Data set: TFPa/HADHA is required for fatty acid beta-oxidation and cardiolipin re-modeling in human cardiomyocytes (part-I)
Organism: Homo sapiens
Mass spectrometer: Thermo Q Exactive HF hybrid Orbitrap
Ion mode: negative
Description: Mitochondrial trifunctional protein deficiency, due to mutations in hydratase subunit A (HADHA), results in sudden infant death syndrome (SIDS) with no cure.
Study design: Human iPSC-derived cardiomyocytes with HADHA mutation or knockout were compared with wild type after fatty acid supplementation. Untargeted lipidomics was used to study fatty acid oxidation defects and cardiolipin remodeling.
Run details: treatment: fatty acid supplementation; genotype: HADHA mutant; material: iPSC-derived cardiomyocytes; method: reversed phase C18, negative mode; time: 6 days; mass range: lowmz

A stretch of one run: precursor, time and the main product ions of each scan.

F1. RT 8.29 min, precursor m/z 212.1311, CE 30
156.012,19;
148.112,100;
146.097,45;
141.001,29;
136.043,25;
92.049,33

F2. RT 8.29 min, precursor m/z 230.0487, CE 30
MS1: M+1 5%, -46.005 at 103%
227.545,60;
184.043,100;
161.627,73;
106.457,66;
76.393,57

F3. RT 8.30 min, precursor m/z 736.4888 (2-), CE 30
441.240,3;
416.228,3;
415.226,14;
306.253,5;
305.249,34;
280.237,18;
279.233,100;
152.995,15;
78.958,3

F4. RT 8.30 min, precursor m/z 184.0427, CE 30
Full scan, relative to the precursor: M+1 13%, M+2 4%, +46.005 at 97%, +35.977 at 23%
184.043,100;
182.027,2;
175.200,1;
166.032,15;
157.051,1;
116.927,1;
94.979,4;
76.969,4

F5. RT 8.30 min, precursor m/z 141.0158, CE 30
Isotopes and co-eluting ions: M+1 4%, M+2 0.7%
141.020,96;
119.722,97;
115.329,100;
102.343,82

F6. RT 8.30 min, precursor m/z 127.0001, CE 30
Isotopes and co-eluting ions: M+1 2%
120.271,100;
95.198,87

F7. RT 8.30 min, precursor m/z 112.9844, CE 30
113.035,100

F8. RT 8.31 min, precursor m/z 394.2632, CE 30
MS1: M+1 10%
220.743,100;
179.059,77;
98.981,77;
75.997,73

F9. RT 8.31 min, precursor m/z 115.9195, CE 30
115.920,100;
99.925,21;
89.013,35

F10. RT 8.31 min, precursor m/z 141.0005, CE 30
120.902,100;
99.084,84;
76.953,86

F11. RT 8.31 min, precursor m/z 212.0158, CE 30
156.012,19;
148.112,100;
146.097,41;
141.000,28;
136.043,21;
92.049,27

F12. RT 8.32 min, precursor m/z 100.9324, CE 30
100.932,100;
86.877,1

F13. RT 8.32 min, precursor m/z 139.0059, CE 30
139.006,29;
96.959,100;
80.547,4;
77.142,4;
70.972,4

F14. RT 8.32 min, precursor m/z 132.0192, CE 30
92.992,45;
91.029,100

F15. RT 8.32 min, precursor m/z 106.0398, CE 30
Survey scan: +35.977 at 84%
106.040,100;
78.774,3;
75.129,3

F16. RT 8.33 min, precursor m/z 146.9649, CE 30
76.141,100

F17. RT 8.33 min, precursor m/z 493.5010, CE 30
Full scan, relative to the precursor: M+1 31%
493.500,100;
377.962,1;
352.680,1;
220.750,1;
211.119,1;
155.097,1

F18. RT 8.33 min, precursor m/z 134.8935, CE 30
134.894,100;
99.924,2

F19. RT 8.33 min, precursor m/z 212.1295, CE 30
156.011,21;
148.112,100;
146.097,48;
141.000,33;
136.043,24;
134.027,6;
92.049,31

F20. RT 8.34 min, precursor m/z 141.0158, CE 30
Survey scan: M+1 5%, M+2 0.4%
123.639,87;
117.380,100;
113.038,98;
96.315,81;
88.545,92;
74.994,79

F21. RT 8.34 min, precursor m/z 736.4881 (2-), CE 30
441.240,4;
415.225,11;
306.253,2;
305.249,31;
280.237,7;
279.233,100;
152.995,12;
78.958,3

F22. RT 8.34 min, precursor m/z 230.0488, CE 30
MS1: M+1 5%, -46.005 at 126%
220.721,100;
217.929,65;
173.562,56;
115.392,57;
88.289,56;
79.555,49

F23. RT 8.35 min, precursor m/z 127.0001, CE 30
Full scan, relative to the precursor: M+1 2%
75.960,100

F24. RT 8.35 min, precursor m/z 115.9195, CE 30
115.920,100;
99.924,11;
89.013,32;
86.987,5

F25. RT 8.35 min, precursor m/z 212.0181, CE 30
156.012,21;
148.112,100;
146.097,46;
141.000,29;
136.042,22;
134.027,7;
92.049,28

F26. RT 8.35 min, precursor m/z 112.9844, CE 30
100.314,99;
90.267,100;
70.032,88

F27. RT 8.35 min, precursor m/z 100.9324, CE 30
100.932,100;
100.912,1;
99.925,61

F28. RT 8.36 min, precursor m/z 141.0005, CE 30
91.084,90;
84.545,85;
75.934,100

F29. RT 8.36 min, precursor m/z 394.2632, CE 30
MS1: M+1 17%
138.996,82;
129.950,100;
111.088,87;
109.909,75

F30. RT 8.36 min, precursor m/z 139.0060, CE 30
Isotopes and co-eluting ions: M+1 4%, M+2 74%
139.006,36;
127.206,4;
96.959,100

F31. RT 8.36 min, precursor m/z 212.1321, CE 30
156.012,21;
148.112,100;
146.096,48;
141.000,29;
136.043,22;
134.027,7;
92.049,28

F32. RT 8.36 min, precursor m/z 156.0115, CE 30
156.012,100;
129.045,1;
92.049,41;
79.980,2;
78.972,1

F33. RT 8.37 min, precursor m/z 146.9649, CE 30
73.115,100

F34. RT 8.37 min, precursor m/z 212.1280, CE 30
156.011,20;
148.112,100;
146.096,49;
141.001,31;
136.043,22;
134.027,5;
92.049,29

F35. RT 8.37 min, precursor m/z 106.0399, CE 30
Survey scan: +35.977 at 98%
106.040,100;
92.705,4;
82.801,3;
79.762,3;
77.708,3

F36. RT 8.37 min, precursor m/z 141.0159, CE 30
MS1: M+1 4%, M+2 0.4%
141.020,100;
95.367,69

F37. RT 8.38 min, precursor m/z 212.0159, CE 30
212.012,7;
156.012,21;
148.112,100;
146.097,46;
141.000,32;
136.043,22;
134.027,6;
92.049,28

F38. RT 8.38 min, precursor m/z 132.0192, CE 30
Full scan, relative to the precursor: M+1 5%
91.029,57;
77.013,100;
72.096,45

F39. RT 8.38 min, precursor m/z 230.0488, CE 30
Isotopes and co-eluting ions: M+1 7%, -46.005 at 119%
218.766,100;
184.044,75;
126.985,44;
124.204,57;
81.142,41

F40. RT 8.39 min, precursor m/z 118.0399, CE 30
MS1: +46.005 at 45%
118.039,100;
100.925,45;
91.029,26

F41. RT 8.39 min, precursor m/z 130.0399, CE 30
130.040,100;
89.013,27;
80.602,11

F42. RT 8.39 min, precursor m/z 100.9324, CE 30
100.932,100;
99.925,60

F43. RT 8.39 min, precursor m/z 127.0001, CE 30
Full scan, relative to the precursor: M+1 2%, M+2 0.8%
107.657,100;
98.955,95

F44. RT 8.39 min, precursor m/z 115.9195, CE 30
115.920,100;
99.924,26;
89.013,20

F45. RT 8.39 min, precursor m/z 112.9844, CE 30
111.049,100;
90.226,97;
76.586,86

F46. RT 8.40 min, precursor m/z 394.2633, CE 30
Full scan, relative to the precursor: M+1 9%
218.137,25;
217.989,100;
173.060,23;
76.903,22

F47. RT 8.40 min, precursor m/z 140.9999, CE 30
113.052,100;
102.079,81;
94.085,76;
94.022,69;
83.942,65;
77.891,86;
73.016,86;
70.933,68

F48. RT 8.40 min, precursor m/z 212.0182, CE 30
156.012,20;
148.112,100;
146.097,46;
141.000,29;
136.043,23;
134.027,5;
92.049,32

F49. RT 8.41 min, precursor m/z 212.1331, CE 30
156.011,23;
148.112,100;
146.097,50;
141.000,30;
136.043,21;
134.027,6;
92.049,28

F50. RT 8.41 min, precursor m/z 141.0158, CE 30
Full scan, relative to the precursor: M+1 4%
117.420,100;
116.655,91;
79.334,96

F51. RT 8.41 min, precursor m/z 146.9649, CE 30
129.872,100;
114.154,78;
106.921,84;
103.905,82;
97.957,86;
91.111,83;
89.023,83;
85.989,82;
81.890,78;
77.110,81

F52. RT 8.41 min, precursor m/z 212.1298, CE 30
156.011,20;
148.112,100;
146.097,42;
141.001,27;
136.043,20;
134.027,6;
92.049,31

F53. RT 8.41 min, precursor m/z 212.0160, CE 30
212.013,7;
156.012,23;
148.112,100;
146.096,42;
141.000,32;
136.043,21;
134.027,5;
92.049,29

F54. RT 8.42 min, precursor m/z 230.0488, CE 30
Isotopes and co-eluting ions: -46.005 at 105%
218.086,100;
184.042,43;
74.095,34

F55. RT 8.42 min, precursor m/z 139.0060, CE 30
139.006,30;
96.959,100;
92.960,5;
76.109,4

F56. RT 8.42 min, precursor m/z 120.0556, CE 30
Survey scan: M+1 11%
120.055,100;
98.314,6;
84.468,9;
70.902,7;
70.153,8

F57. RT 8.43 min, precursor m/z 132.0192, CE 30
100.935,65;
91.029,100;
77.013,95

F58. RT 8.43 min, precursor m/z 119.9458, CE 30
83.049,85;
79.029,100

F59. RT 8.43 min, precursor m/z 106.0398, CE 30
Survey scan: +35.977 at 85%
106.040,100;
102.183,3;
86.736,3;
80.593,3

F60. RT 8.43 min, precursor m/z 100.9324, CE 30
100.932,100;
99.925,56

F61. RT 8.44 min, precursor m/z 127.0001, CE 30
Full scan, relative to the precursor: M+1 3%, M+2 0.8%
94.677,91;
89.145,98;
79.166,100;
78.975,99

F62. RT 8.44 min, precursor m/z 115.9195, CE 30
115.920,100;
99.924,21;
89.013,25;
85.113,4;
74.970,3;
71.090,4

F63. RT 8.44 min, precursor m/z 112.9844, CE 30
72.589,83;
70.541,100

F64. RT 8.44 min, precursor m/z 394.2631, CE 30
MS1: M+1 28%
217.987,100;
149.113,51;
115.931,58;
113.109,54;
86.005,44

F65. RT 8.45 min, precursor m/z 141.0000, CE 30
106.024,90;
97.213,100;
85.329,94

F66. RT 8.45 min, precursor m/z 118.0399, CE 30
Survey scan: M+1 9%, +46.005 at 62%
118.040,100;
100.925,39;
97.043,9;
91.029,41

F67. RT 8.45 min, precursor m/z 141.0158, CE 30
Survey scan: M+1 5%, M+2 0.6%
141.019,100;
138.385,46;
84.209,35

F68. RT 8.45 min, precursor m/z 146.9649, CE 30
85.316,100;
72.737,99

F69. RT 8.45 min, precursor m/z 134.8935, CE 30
134.893,100;
99.924,1

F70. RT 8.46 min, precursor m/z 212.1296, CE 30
156.011,19;
148.112,100;
146.096,45;
141.000,32;
136.043,21;
134.027,6;
92.049,33

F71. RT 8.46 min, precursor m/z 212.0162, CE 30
212.014,7;
156.011,22;
148.112,100;
146.097,45;
141.000,32;
136.043,20;
134.027,6;
92.049,25

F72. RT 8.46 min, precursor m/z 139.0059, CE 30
139.006,36;
96.959,100;
82.089,4;
73.879,5

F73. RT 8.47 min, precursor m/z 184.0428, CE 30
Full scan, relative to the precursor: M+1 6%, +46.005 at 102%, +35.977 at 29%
184.043,100;
182.027,1;
166.032,12;
164.016,1;
157.051,1;
116.928,1;
94.979,2;
79.067,1;
76.969,5

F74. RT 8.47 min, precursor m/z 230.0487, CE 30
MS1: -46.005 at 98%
217.596,100;
203.971,24;
197.823,18;
124.867,18;
84.356,20;
82.540,17;
79.248,17

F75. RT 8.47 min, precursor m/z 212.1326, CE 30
156.012,20;
148.112,100;
146.097,48;
141.001,30;
136.043,22;
92.049,29

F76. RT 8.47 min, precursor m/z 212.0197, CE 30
156.011,19;
148.112,100;
146.096,49;
141.000,28;
136.043,22;
134.027,7;
92.049,27

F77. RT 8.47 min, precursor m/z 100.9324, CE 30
100.932,100;
99.925,56

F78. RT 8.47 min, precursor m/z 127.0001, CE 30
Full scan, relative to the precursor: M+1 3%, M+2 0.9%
114.398,72;
95.293,81;
78.212,100

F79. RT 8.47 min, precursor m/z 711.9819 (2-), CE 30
417.241,5;
415.226,12;
389.209,7;
282.252,10;
281.249,61;
280.236,19;
279.233,100;
254.220,8;
253.218,52;
152.995,22

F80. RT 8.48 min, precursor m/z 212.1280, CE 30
156.012,24;
148.112,100;
146.097,49;
141.000,31;
136.043,22;
134.027,6;
92.049,31

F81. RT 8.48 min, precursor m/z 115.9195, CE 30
115.919,100;
99.925,22;
89.013,35

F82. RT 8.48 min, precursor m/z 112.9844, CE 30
100.358,97;
72.737,100

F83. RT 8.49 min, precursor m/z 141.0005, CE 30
102.700,99;
95.489,100

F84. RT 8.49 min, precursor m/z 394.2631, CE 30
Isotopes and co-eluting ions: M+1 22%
280.936,25;
222.726,21;
218.474,100;
134.055,22;
125.461,22

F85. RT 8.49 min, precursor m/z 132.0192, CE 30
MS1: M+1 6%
91.029,100;
77.013,87

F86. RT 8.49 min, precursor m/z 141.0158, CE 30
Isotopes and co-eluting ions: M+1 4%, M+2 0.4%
141.018,100;
135.005,64;
108.858,63

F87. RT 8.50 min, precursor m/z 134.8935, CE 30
134.894,100;
99.925,3

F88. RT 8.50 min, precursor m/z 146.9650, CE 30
112.803,85;
96.505,91;
86.853,100;
78.845,98

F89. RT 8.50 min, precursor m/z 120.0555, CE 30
120.055,100;
116.107,7;
94.024,7;
79.029,8

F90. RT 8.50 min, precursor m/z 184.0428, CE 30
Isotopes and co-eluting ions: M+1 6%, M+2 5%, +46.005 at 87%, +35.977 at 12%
184.043,100;
166.032,15;
157.051,1;
94.979,2;
76.969,7

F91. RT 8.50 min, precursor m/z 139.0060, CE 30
139.006,32;
96.959,100;
79.942,4

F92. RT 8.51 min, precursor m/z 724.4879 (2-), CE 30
593.370,3;
417.240,3;
415.225,13;
282.252,3;
281.249,42;
280.236,7;
279.233,100;
215.539,2;
152.995,13;
78.958,3

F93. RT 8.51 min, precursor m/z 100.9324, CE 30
100.932,100;
99.925,63

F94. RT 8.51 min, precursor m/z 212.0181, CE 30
156.011,22;
148.112,100;
146.097,51;
141.001,31;
136.043,23;
134.027,6;
92.049,32

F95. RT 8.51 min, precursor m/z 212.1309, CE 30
156.012,20;
148.112,100;
146.096,43;
141.000,27;
136.043,23;
92.049,28

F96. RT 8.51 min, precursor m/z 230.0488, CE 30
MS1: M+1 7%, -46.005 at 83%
220.732,100;
196.730,66;
184.043,81;
156.409,71;
90.011,64

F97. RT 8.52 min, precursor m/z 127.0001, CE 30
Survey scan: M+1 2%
104.460,100;
83.589,80

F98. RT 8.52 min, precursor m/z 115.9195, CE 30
115.920,100;
99.925,19;
89.013,55

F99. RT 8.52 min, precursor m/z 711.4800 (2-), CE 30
711.479,6;
417.243,3;
415.223,15;
389.208,7;
282.251,3;
281.248,56;
279.233,100;
253.217,44;
217.951,3;
152.995,19

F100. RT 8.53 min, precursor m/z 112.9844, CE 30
109.065,100;
107.007,94;
102.006,87;
93.948,94;
88.056,76

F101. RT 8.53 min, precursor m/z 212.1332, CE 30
156.012,18;
148.112,100;
146.097,44;
141.000,32;
136.043,23;
134.027,6;
92.049,29

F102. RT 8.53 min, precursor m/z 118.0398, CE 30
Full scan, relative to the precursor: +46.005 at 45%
118.039,100;
100.925,13;
91.029,57;
73.935,13

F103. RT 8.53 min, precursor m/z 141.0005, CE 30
91.149,100;
89.437,96

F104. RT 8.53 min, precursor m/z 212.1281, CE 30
156.012,21;
148.112,100;
146.096,45;
141.000,29;
136.043,24;
92.049,29

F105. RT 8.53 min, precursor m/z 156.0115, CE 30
156.012,100;
129.044,2;
92.049,39;
79.980,2;
78.972,1

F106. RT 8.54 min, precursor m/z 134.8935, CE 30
134.894,100;
99.924,1;
98.009,1

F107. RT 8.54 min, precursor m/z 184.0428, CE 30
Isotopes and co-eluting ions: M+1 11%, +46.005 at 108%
184.043,100;
182.027,1;
166.032,14;
157.051,1;
94.979,2;
76.969,4

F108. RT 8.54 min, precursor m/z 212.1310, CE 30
212.134,5;
156.012,18;
148.112,100;
146.097,41;
141.001,30;
136.043,20;
92.049,27

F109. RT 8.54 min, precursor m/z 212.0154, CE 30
156.012,23;
148.112,100;
146.097,44;
141.000,26;
136.043,21;
134.027,6;
92.049,31

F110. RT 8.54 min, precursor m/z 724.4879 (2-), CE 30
417.241,3;
415.226,13;
282.252,3;
281.249,40;
280.237,7;
279.233,100;
152.995,13;
78.958,3

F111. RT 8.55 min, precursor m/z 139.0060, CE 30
139.006,37;
120.167,4;
96.959,100;
96.366,4

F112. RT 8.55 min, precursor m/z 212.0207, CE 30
156.012,20;
148.112,100;
146.097,42;
141.001,30;
136.042,19;
92.049,24

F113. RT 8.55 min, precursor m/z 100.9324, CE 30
100.932,100;
86.985,1

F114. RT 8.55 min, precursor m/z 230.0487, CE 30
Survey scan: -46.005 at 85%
215.685,100;
184.044,36;
144.522,15;
86.881,14;
77.020,16

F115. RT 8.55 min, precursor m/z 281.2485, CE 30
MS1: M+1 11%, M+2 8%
281.249,100;
220.241,1

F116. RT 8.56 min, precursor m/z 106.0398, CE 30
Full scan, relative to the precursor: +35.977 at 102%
106.040,100;
88.590,4

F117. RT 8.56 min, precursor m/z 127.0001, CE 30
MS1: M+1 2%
115.583,93;
102.475,88;
102.263,86;
95.361,100

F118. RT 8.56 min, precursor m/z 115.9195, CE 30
115.920,100;
99.924,28;
89.013,34;
88.027,6
